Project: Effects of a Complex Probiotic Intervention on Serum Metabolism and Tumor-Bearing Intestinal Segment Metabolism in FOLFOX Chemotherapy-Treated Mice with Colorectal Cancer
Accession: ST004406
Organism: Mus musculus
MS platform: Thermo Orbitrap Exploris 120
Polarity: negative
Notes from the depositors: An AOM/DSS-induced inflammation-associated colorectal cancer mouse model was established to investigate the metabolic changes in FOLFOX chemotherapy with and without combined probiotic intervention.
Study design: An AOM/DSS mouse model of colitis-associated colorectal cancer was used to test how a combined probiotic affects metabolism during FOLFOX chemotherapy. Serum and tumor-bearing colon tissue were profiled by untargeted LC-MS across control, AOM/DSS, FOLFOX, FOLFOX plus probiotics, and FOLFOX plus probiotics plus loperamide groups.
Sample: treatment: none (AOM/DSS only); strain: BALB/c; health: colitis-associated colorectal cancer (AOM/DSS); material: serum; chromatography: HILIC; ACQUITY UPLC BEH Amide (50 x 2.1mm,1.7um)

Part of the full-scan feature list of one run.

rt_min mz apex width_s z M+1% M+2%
0.10 94.980 3.1e6 5 - - -
0.21 94.980 5.4e6 7 - - -
0.21 353.824 5.1e6 2 - - -
0.22 117.020 5.3e7 3 1 4 -
0.22 349.000 3.0e7 3 1 16 -
0.22 335.057 6.6e6 3 - - -
0.22 337.037 5.4e6 3 - - -
0.22 293.178 5.4e6 3 - - -
0.22 204.980 5.1e6 3 - - -
0.22 245.011 2.3e6 4 - - -
0.23 465.302 1.7e9 3 1 30 2
0.23 172.990 1.4e9 4 1 6 5
0.23 187.006 3.9e8 3 1 7 -
0.23 201.022 1.1e8 3 1 9 4
0.23 479.318 6.8e7 3 1 35 3
0.23 188.985 6.6e7 3 1 6 -
0.23 477.302 4.3e7 3 - - -
0.23 333.006 4.2e7 2 1 14 -
0.23 493.333 3.3e7 3 1 30 -
0.23 93.034 2.3e7 2 - - -
0.23 463.286 2.0e7 2 - - -
0.23 265.146 1.4e7 3 - - -
0.23 173.990 9.5e6 2 - - -
0.23 468.320 7.6e6 2 - - -
0.23 363.016 7.5e6 3 - - -
0.23 203.001 6.8e6 5 - - -
0.23 153.018 4.1e6 3 - - -
0.23 420.078 3.9e6 2 - - -
0.23 505.333 3.8e6 3 - - -
0.23 253.049 2.0e6 3 - - -
0.24 311.167 1.2e8 3 1 17 4
0.24 325.182 1.0e8 3 1 18 4
0.24 321.042 8.7e7 3 1 18 4
0.24 339.198 5.6e7 3 1 20 -
0.24 481.296 6.8e6 2 - - -
0.24 253.016 5.1e6 4 - - -
0.24 245.047 4.1e6 4 - - -
0.24 186.045 3.4e6 2 - - -
0.24 509.328 3.2e6 4 - - -
0.24 247.027 3.1e6 4 - - -
0.25 297.151 3.4e7 3 1 20 -
0.25 425.010 2.0e7 2 - - -
0.25 446.992 1.5e7 2 1 21 -
0.25 79.957 1.2e7 4 - - -
0.25 291.957 1.1e7 2 - - -
0.25 462.965 7.2e6 5 - - -
0.25 79.955 6.0e6 3 - - -
0.26 212.001 2.5e9 3 1 8 4
0.26 602.443 6.1e7 3 1 40 -
0.26 574.448 5.9e7 2 1 32 -
0.26 588.464 3.8e7 2 1 36 -
0.26 616.459 2.9e7 3 1 40 -
0.26 677.532 2.5e7 2 1 48 -
0.26 679.548 1.7e7 2 1 44 -
0.26 425.162 1.5e7 3 - - -
0.26 651.517 1.5e7 2 1 46 -
0.26 560.433 1.5e7 2 - - -
0.26 675.517 1.5e7 2 1 47 -
0.26 699.517 1.4e7 2 1 51 -
0.26 112.985 1.3e7 3 - - -
0.26 653.533 1.2e7 2 1 37 -
0.26 223.027 1.1e7 3 - - -
0.26 701.532 1.1e7 2 1 38 -
0.26 239.058 7.9e6 3 - - -
0.26 725.532 7.8e6 2 - - -
0.26 723.517 7.6e6 2 1 49 -
0.26 303.051 6.9e6 3 - - -
0.26 165.040 6.5e6 3 - - -
0.26 470.067 5.6e6 3 1 15 -
0.26 132.045 5.5e6 3 - - -
0.26 627.517 4.9e6 2 - - -
0.26 1010.752 4.0e6 2 1 87 -
0.26 498.099 3.9e6 3 - - -
0.26 445.367 3.2e6 2 - - -
0.26 80.965 3.1e6 3 - - -
0.26 281.131 2.8e6 4 - - -
0.26 248.005 2.0e6 3 - - -
0.26 206.996 1.8e6 3 - - -
0.28 653.298 3.3e7 3 1 40 -
0.28 413.198 2.0e7 3 - - -
0.28 217.016 1.3e7 3 - - -
0.28 279.994 8.2e6 3 - - -
0.28 205.159 6.3e6 4 - - -
0.28 1012.768 5.0e6 3 1 62 -
0.28 984.737 5.0e6 3 1 83 -
0.28 141.016 4.8e6 5 - - -
0.28 257.138 3.1e6 4 - - -
0.28 227.996 2.9e6 7 - - -
0.28 202.017 2.8e6 3 - - -
0.29 239.127 4.6e7 2 - - -
0.29 158.060 4.1e7 3 1 11 -
0.29 606.462 1.3e7 3 - - -
0.29 233.011 6.7e6 3 - - -
0.30 195.138 3.2e7 2 - - -
0.31 281.247 2.6e9 7 1 20 2
0.31 327.231 1.3e9 2 - - -
0.31 303.231 1.1e9 2 1 22 -
0.31 329.247 2.0e8 2 - - -
0.31 561.486 1.7e8 2 - - -
0.31 305.247 1.6e8 2 - - -
0.31 559.471 8.6e7 2 - - -
0.31 331.263 8.5e7 2 - - -
0.31 309.278 7.4e7 6 1 25 -
0.31 307.263 6.8e7 3 1 21 -
0.31 535.471 6.0e7 2 - - -
0.31 355.262 3.3e7 2 - - -
0.31 585.485 2.7e7 3 - - -
0.31 631.471 2.5e7 3 - - -
0.31 137.024 2.3e7 2 - - -
0.31 311.294 1.5e7 6 1 18 -
0.31 533.455 1.2e7 2 - - -
0.31 295.262 1.0e7 6 - - -
0.31 333.278 8.1e6 3 - - -
0.31 359.293 6.5e6 3 - - -
0.31 337.309 4.9e6 3 - - -
0.31 358.281 4.1e6 3 - - -
0.31 367.356 3.8e6 4 - - -
0.31 362.236 2.5e6 3 - - -
0.31 365.341 2.4e6 3 - - -
0.32 280.235 5.5e8 7 1 14 -
0.32 283.263 3.4e8 7 1 22 -
0.32 267.231 1.9e7 7 - - -
0.32 237.148 3.9e6 3 - - -
0.32 157.123 2.2e6 5 - - -
0.33 819.547 9.0e6 2 - - -
0.33 847.576 5.6e6 2 - - -
0.33 405.226 2.0e6 4 - - -
0.34 1066.835 4.5e6 4 1 54 -
0.34 363.250 3.2e6 4 - - -
0.34 361.234 2.9e6 4 - - -
0.34 146.965 2.7e6 3 - - -
0.35 249.006 6.7e6 3 - - -
0.35 427.268 5.2e6 6 - - -
0.35 429.284 5.1e6 3 1 26 -
0.35 1088.817 3.4e6 3 1 66 -
0.36 254.980 5.1e7 2 1 8 -
0.36 377.235 1.1e7 3 1 18 -
0.36 375.219 9.0e6 5 1 22 -
0.36 281.231 7.4e6 3 - - -
0.36 335.077 4.5e6 4 - - -
0.36 581.453 4.1e6 6 - - -
0.36 204.980 3.4e6 3 - - -
0.36 627.459 2.8e6 2 - - -
0.36 625.445 2.6e6 5 - - -
0.36 599.442 2.4e6 3 - - -
0.36 601.458 2.3e6 3 - - -
0.36 1112.821 2.1e6 3 - - -
0.36 379.250 2.0e6 5 - - -
0.37 586.489 7.7e6 3 - - -
0.37 429.193 7.7e6 4 - - -
0.37 297.279 6.6e6 7 - - -
0.37 673.444 4.0e6 3 1 56 -
0.37 653.452 3.0e6 3 - - -
0.37 281.279 2.3e6 5 - - -
0.37 649.446 2.2e6 5 - - -
0.39 279.232 2.8e9 7 - - -
0.39 327.231 7.8e8 3 1 23 -
0.39 559.470 7.5e7 3 1 39 -
0.39 562.489 4.5e7 3 - - -
0.39 269.247 2.6e7 7 1 19 -
0.39 655.470 2.3e7 3 1 58 -
0.39 607.470 2.0e7 3 1 40 -
0.39 344.152 1.9e7 3 - - -
0.39 631.469 1.9e7 3 1 51 30
0.39 609.485 1.2e7 3 1 46 -
0.39 283.242 7.2e6 3 - - -
0.39 282.242 5.3e6 3 - - -
0.39 399.182 5.2e6 3 - - -
0.39 611.500 4.7e6 3 1 39 -
0.39 629.451 4.3e6 3 1 40 -
0.39 677.451 4.0e6 4 - - -
0.39 605.453 3.4e6 5 - - -
0.40 255.232 1.8e9 3 1 17 2
0.40 253.216 2.0e8 3 1 18 6
0.40 277.216 1.7e8 3 - - -
0.40 535.471 5.7e7 3 1 37 -
0.40 511.471 3.4e7 3 1 29 -
0.40 427.177 2.6e7 3 1 25 -
0.40 241.216 2.5e7 3 - - -
0.40 533.455 1.3e7 3 1 43 -
0.40 330.136 1.2e7 2 - - -
0.40 557.454 1.2e7 3 - - -
0.40 263.022 1.2e7 3 - - -
0.40 251.200 1.0e7 3 - - -
0.40 539.501 7.7e6 4 1 43 -
0.40 351.219 7.4e6 5 1 23 -
0.40 509.455 7.1e6 4 - - -
0.40 281.263 7.1e6 3 - - -
0.40 275.200 4.9e6 3 - - -
0.40 173.071 3.2e6 3 - - -
0.40 182.045 3.1e6 3 - - -
0.40 325.216 2.8e6 3 - - -
0.40 265.216 2.5e6 3 - - -
0.40 167.060 2.0e6 3 - - -
0.40 582.457 1.8e6 6 - - -
0.41 317.210 9.3e7 2 1 24 -
0.41 227.200 8.8e7 2 1 15 -
0.41 171.055 2.4e7 3 - - -
0.41 199.169 1.9e7 2 - - -
0.41 225.185 1.1e7 3 - - -
0.41 249.184 8.3e6 2 - - -
0.41 223.169 7.7e6 2 - - -
0.41 403.268 7.3e6 3 - - -
0.41 127.998 4.6e6 2 - - -
0.41 251.015 4.5e6 2 - - -
0.41 197.153 3.8e6 4 - - -
0.41 148.040 2.2e6 3 - - -
0.42 319.226 1.1e9 2 1 21 -
0.42 343.226 8.0e7 3 - - -
0.42 271.226 2.5e7 3 1 19 -
0.42 321.242 1.6e7 2 - - -
0.42 345.242 1.4e7 2 - - -
0.42 171.138 7.2e6 2 - - -
0.43 157.122 9.8e7 2 - - -
0.43 297.242 8.6e7 3 1 19 -
0.43 295.226 5.7e7 3 1 20 -
0.43 299.257 5.1e7 3 1 18 -
0.43 883.529 3.6e7 3 1 51 -
0.43 209.117 1.5e7 2 - - -
0.43 293.210 9.2e6 3 1 16 -
0.43 183.138 6.6e6 2 - - -
0.43 169.122 5.0e6 2 - - -
0.43 195.138 4.7e6 3 - - -
0.43 222.991 3.5e6 3 - - -
0.43 205.034 2.9e6 3 - - -
0.43 263.999 2.8e6 3 - - -
0.43 359.221 2.3e6 3 - - -
0.43 501.392 1.9e6 4 1 27 -
0.44 129.055 2.6e8 2 1 6 1
0.44 293.174 4.4e7 2 - - -
0.44 335.221 2.2e7 3 1 22 -
0.44 279.195 8.3e6 3 - - -
0.44 269.211 6.5e6 4 - - -
0.44 221.153 5.9e6 2 - - -
0.44 267.195 4.3e6 5 1 16 -
0.44 337.236 2.0e6 5 1 26 -
0.45 431.209 1.4e7 3 1 25 -
0.45 158.201 8.7e6 3 - - -
0.45 143.107 7.4e6 3 - - -
0.45 185.117 6.8e6 3 - - -
0.45 239.164 5.2e6 3 1 16 -
0.45 241.179 4.9e6 6 - - -
0.45 187.133 4.1e6 3 - - -
0.45 196.027 2.4e6 3 - - -
0.45 555.439 2.1e6 5 1 39 -
0.46 115.039 3.7e7 3 - - -
0.46 447.132 8.7e6 3 - - -
0.46 443.172 2.5e6 3 1 25 -
0.46 780.478 2.4e6 2 1 53 -
0.46 243.195 2.0e6 3 - - -
0.47 297.133 7.4e6 4 1 16 -
0.47 251.127 3.3e6 3 - - -
0.47 377.058 1.8e6 3 - - -
0.48 202.050 5.5e7 3 1 12 -
0.48 313.237 5.8e6 6 1 17 -
0.48 242.048 2.9e6 4 1 9 -
0.48 182.824 2.8e6 3 - - -
0.48 357.153 1.9e6 4 1 19 -
0.50 115.039 6.2e7 3 1 5 1
0.50 455.314 2.1e6 3 1 33 -
0.50 129.091 2.0e6 3 - - -
0.51 207.101 2.8e6 3 1 13 -
0.52 253.143 4.5e6 5 1 16 -
0.52 359.184 2.4e6 4 1 25 -
0.53 315.252 2.9e6 3 1 18 -
0.54 141.016 3.4e6 11 1 5 -
0.55 71.013 2.6e6 3 - - -
0.55 904.641 2.1e6 3 - - -
0.55 151.050 2.1e6 3 - - -
0.56 115.076 4.8e6 3 - - -
0.56 876.609 3.7e6 3 1 62 -
0.56 848.576 3.2e6 3 1 50 -
0.56 878.627 2.4e6 3 1 51 -
0.56 906.660 2.3e6 3 - - -
0.56 912.571 2.2e6 3 - - -
0.56 149.060 2.0e6 9 - - -
0.57 892.603 5.0e7 3 1 54 27
0.57 111.019 4.2e7 3 1 5 -
0.57 890.587 2.3e7 3 1 55 -
0.57 802.571 1.7e7 3 1 49 -
0.57 824.576 6.4e6 3 1 58 -
0.57 852.609 4.7e6 3 1 51 -
0.57 871.578 4.3e6 3 1 52 18
0.57 888.571 3.4e6 3 1 54 -
0.57 882.614 2.9e6 3 1 69 15
0.57 828.588 2.7e6 3 1 67 -
0.57 850.593 2.3e6 4 1 67 -
0.58 868.603 1.2e8 3 1 52 18
0.58 774.540 5.7e7 3 1 48 -
0.58 866.586 4.5e7 3 1 48 -
0.58 804.586 1.5e7 3 1 47 -
0.58 772.524 1.3e7 3 1 59 -
0.58 87.008 1.0e7 5 - - -
0.58 248.079 5.8e6 7 2 28 -
0.58 96.512 5.0e6 3 - - -
0.58 93.397 2.7e6 3 - - -
0.58 96.623 2.5e6 3 - - -
0.58 800.554 2.4e6 3 1 53 -
0.58 86.060 2.4e6 3 - - -
0.58 878.583 2.3e6 3 1 46 -
0.58 826.594 2.2e6 4 1 58 -
0.58 832.617 2.0e6 3 1 52 -
0.58 345.205 1.9e6 3 1 27 -
0.60 840.572 1.3e8 3 1 50 -
0.60 864.571 7.6e7 3 1 54 -
0.60 746.509 6.5e7 3 1 45 -
0.60 750.540 4.4e7 3 1 45 -
0.60 778.570 1.7e7 4 1 48 -
0.60 854.584 4.7e6 3 1 51 28
0.60 760.524 4.4e6 3 1 51 -
0.60 843.547 3.4e6 3 - - -
0.60 96.064 3.2e6 3 - - -
0.60 82.946 2.8e6 3 - - -
0.60 93.509 2.7e6 3 - - -
0.60 577.481 2.5e6 7 1 33 -
0.60 928.587 1.9e6 3 1 63 -
0.60 838.555 1.9e6 4 1 44 -
0.60 83.394 1.8e6 3 - - -
0.61 722.509 4.5e7 5 1 42 -
0.61 748.523 3.1e7 5 1 44 -
0.61 776.555 3.1e7 5 1 47 -
0.61 780.587 1.5e7 7 1 46 -
0.61 858.618 3.3e6 3 1 50 -
0.61 736.525 3.3e6 4 1 41 -
0.61 241.082 3.2e6 3 1 11 -
0.61 90.730 3.0e6 3 - - -
0.61 847.578 3.0e6 4 - - -
0.61 732.494 2.9e6 3 1 43 -
0.61 575.465 2.0e6 7 1 38 -
0.61 80.279 1.9e6 5 - - -
0.61 900.555 1.8e6 5 - - -
0.62 844.603 1.1e8 4 1 50 19
0.62 93.845 4.5e6 4 - - -
0.62 790.533 2.7e6 5 1 52 -
0.62 93.957 2.1e6 4 - - -
0.63 818.587 9.9e7 5 1 41 11
0.63 830.587 6.8e6 5 1 50 -
0.63 90.842 5.1e6 5 - - -
0.63 814.556 3.9e6 5 1 56 -
0.63 821.559 3.2e6 6 1 47 23
0.63 90.954 2.9e6 4 - - -
0.64 816.573 2.4e8 5 1 48 -
0.65 728.556 2.3e7 3 1 43 -
0.65 752.555 2.2e7 5 1 44 -
0.65 726.540 2.0e7 3 1 40 -
0.65 698.510 2.0e7 3 1 41 -
0.65 766.535 2.0e7 4 1 45 21
0.65 724.523 1.6e7 5 1 46 -
0.65 700.525 1.5e7 3 1 39 -
0.65 738.504 1.2e7 3 1 47 -
0.65 756.587 1.1e7 3 1 43 27
0.65 762.503 9.5e6 3 1 44 -
0.65 819.548 6.9e6 5 1 52 -
0.65 165.055 5.7e6 6 1 13 -
0.65 764.517 4.9e6 4 1 43 -
0.65 782.598 4.1e6 6 1 40 -
0.65 808.618 3.3e6 7 1 50 -
0.65 712.524 1.9e6 4 1 34 -
0.66 742.535 3.1e7 3 1 42 24
0.66 281.247 2.9e7 4 1 18 -
0.66 255.232 2.5e7 4 - - -
0.66 714.504 1.2e7 3 1 45 -
0.66 171.102 8.9e6 3 1 10 -
0.66 283.263 8.1e6 4 1 20 -
0.66 740.519 7.9e6 3 1 44 -
0.66 716.520 7.4e6 3 1 46 12
0.66 271.190 5.4e6 4 1 17 -
0.66 280.235 5.1e6 4 - - -
0.66 883.530 4.8e6 8 1 44 18
0.66 702.539 4.7e6 3 1 37 -
0.66 333.205 4.0e6 3 - - -
0.66 463.341 3.9e6 3 1 32 -
0.66 329.174 2.7e6 3 - - -
0.66 99.008 2.2e6 18 - - -
0.66 287.221 2.1e6 3 - - -
0.66 285.206 1.9e6 3 1 17 -
0.67 792.572 1.6e7 5 1 45 12
0.67 121.029 8.2e6 5 1 8 -
0.67 457.279 5.4e6 7 1 26 -
0.67 101.024 4.2e6 11 - - -
0.67 122.975 3.4e6 32 - - -
0.67 226.144 2.1e6 6 - - -
0.67 94.980 2.0e6 9 - - -
0.67 790.558 1.9e6 4 1 49 -
0.68 113.024 4.4e7 7 1 5 1
0.68 87.008 2.3e7 7 - - -
0.68 131.034 2.0e7 5 1 6 -
0.68 89.024 1.8e7 8 1 3 -
0.68 177.039 1.4e7 8 1 6 71
0.68 149.045 1.2e7 8 1 6 15
0.68 85.029 1.0e7 8 1 4 -
0.68 71.013 8.0e6 8 - - -
0.68 459.294 5.8e6 7 1 25 -
0.68 117.019 4.1e6 8 1 6 13
0.68 433.279 3.9e6 7 1 26 -
0.68 355.086 3.7e6 6 1 13 28
0.68 934.596 3.2e6 5 1 67 99
0.68 237.060 2.6e6 8 1 11 -
0.69 227.066 1.1e7 4 1 10 -
0.69 213.016 4.9e6 11 1 7 30
